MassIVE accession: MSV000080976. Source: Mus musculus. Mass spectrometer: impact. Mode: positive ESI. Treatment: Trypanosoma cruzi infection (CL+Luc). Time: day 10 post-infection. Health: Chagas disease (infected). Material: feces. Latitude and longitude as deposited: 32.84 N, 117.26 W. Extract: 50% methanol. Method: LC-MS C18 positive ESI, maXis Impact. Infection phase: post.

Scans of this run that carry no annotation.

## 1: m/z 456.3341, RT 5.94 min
85.036  860
107.091  169
133.106  223
135.122  346
144.106  354
147.123  321
149.138  177
151.082  188
151.116  172
159.121  182
161.136  233
165.096  298
191.112  169
277.225  280
315.255  232
335.194  320
353.204  276
367.218  437
385.231  186
413.268  413
414.274  276
456.335  1000

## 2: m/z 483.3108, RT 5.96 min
107.091  31
119.090  34
121.108  43
149.104  40
159.123  40
173.135  34
175.149  30
185.139  36
201.170  37
209.121  36
317.183  33
333.241  63
335.192  182
336.200  44
353.205  181
409.347  70
460.209  58
465.296  32
467.203  41
478.215  109
481.296  75
483.311  1000

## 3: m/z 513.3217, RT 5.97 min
221.134  43
327.197  30
429.235  39
447.244  70
465.256  44
493.296  32
511.305  1000
513.321  777

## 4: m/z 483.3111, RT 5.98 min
105.077  25
109.109  34
119.092  34
121.108  32
145.106  31
147.120  31
199.995  37
209.118  54
317.179  38
333.242  56
334.247  27
335.194  139
336.196  41
353.206  197
409.349  60
458.200  34
460.209  83
461.211  25
467.207  58
478.215  103
481.292  87
483.310  1000

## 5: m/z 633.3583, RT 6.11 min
85.036  112
122.033  56
130.092  96
144.107  95
227.159  235
228.160  62
229.159  51
261.143  332
262.147  83
274.116  54
374.225  591
375.228  159
402.221  335
403.224  109
411.259  69
515.304  137
536.240  308
537.241  76
548.355  95
563.377  208
564.384  88
633.358  1000

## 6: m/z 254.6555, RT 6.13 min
79.062  434
81.077  440
91.061  534
93.077  444
95.093  411
105.076  421
107.092  822
109.108  438
123.046  392
130.052  487
137.061  350
150.069  523
157.077  465
170.084  815
177.092  482
178.099  398
184.098  574
193.043  462
197.106  424
216.132  351
217.078  440
225.138  1000

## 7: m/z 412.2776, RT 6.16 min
95.093  100
107.092  108
109.108  131
119.092  92
121.108  105
133.108  118
135.123  183
147.123  140
149.139  97
161.138  169
175.152  85
189.169  71
195.143  67
201.168  70
215.184  130
247.173  123
261.190  75
275.204  88
339.269  66
357.282  1000
358.286  226
395.229  98

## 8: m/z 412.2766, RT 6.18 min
95.093  83
107.092  73
109.108  80
119.091  65
133.107  98
135.122  132
147.123  112
149.138  101
159.123  66
161.138  158
163.155  71
175.153  109
195.145  79
215.185  137
243.215  83
247.174  125
261.190  96
275.204  78
339.273  68
357.283  1000
358.286  244
395.229  114

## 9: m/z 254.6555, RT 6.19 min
81.078  406
91.062  466
93.076  587
95.092  730
105.076  396
107.092  944
109.108  626
119.092  566
121.107  559
123.044  443
130.052  543
137.061  464
145.106  470
147.123  467
163.075  390
170.084  665
177.092  455
178.098  436
203.064  455
207.060  484
217.079  658
225.137  1000

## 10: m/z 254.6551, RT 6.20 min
79.061  453
81.077  664
91.062  540
93.078  643
95.092  715
105.077  648
107.091  1000
109.107  530
119.092  520
121.107  448
130.052  637
147.124  407
150.067  491
170.084  694
177.091  461
184.099  422
189.048  438
193.044  434
199.069  515
203.065  430
217.080  678
225.136  865

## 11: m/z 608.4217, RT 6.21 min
135.122  34
147.122  35
165.096  64
195.143  34
215.183  51
261.190  37
275.205  35
339.272  43
357.282  1000
358.285  302
359.288  39
403.270  33
413.238  35
431.250  164
432.253  51
447.246  123
448.250  32
449.259  436
450.261  120
465.253  38
467.270  213
468.274  57

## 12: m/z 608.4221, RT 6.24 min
109.107  59
165.097  690
175.149  60
214.053  98
215.056  64
215.184  51
221.159  71
247.173  67
275.205  54
357.282  1000
358.284  292
403.269  74
414.278  74
431.249  218
431.330  50
447.244  150
449.259  431
450.264  146
467.271  267
468.274  69
605.332  98
606.391  51
